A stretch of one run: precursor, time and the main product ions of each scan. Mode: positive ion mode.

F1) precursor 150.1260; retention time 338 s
- >30%: 134.095	135.103
- 5-30%: 120.082	121.086	136.108	150.128
- <5%: 91.052	102.852	103.053	104.049	105.027	106.061	107.074	108.089	119.076	123.099	125.845	137.104

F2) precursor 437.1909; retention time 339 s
- >30%: 437.191
- 5-30%: 111.077	127.072	155.002	171.033	191.067	198.923	201.952	202.065	240.871	254.933	282.909	297.246	303.122	305.305	317.825	407.226	419.975

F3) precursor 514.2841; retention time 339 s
- >30%: 104.109	455.219	514.279
- 5-30%: 105.109	107.970	159.079	165.023	184.071	192.948	251.140	301.907	309.230	330.082	338.117	403.247	455.311	457.207	467.146

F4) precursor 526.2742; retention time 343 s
- >30%: 104.106	124.086	143.072	184.071	217.193	283.228	309.242	310.248	341.262
- 5-30%: 98.986	103.040	105.072	109.103	115.041	135.113	173.022	183.103	437.197

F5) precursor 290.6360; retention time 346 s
- >30%: 104.109	125.000	184.074	240.094
- 5-30%: 112.995	142.087	149.130	151.147	184.039	215.967	224.083	229.055	230.240	232.929	249.136	252.095	267.933	288.143

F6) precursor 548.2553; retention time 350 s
- >30%: 443.212	461.228	462.227
- 5-30%: 107.964	162.136	207.997	239.235	282.032	284.864	293.937	331.153	337.356	382.257	436.164	462.256	477.318	490.323	530.254

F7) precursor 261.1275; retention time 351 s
- >30%: 118.920	136.927	137.940	138.939	154.948	172.953	174.943	175.065	180.957	192.950	196.943	204.144	210.969	222.989	228.978	238.947
- 5-30%: 142.999	203.141

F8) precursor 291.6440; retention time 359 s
- >30%: 124.998	167.045	180.955	181.025	184.072	240.098
- 5-30%: 104.107	112.990	135.114	136.929	158.039	162.948	166.061	192.962	198.971	210.970	246.040	251.089

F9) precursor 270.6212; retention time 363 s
- >30%: 136.930	154.941	192.954	235.151
- 5-30%: 98.982	104.105	118.923	121.100	135.082	162.966	172.948	174.952	176.966	179.968	196.943	210.963	211.972	240.101

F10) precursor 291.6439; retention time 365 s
- >30%: 104.108	112.990	180.956	184.074
- 5-30%: 121.023	129.070	139.032	154.945	177.051	192.954	201.043	210.967	227.112	228.980	254.990	259.107	281.038	283.143

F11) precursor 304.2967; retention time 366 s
- >30%: 212.232	304.300
- 5-30%: 91.059	95.083	96.089	136.928	154.990	166.070	210.024	213.243	228.977	243.212	246.992	252.961	276.139	292.956	296.164	302.298

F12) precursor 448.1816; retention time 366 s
- >30%: 448.185
- 5-30%: 104.102	154.015	172.027	185.988	218.996	226.007	226.987	235.995	239.136	277.142	290.034	296.054	330.078	402.147	429.261	430.172	432.181

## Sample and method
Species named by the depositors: Scleractinia
Instrument: maXis
Preparation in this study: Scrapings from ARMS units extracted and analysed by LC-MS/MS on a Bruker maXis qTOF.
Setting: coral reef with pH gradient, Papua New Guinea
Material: ARMS unit scrapings
Method: maXis qTOF LC-MS
Data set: Papua New Guinea pH gradient ARMS
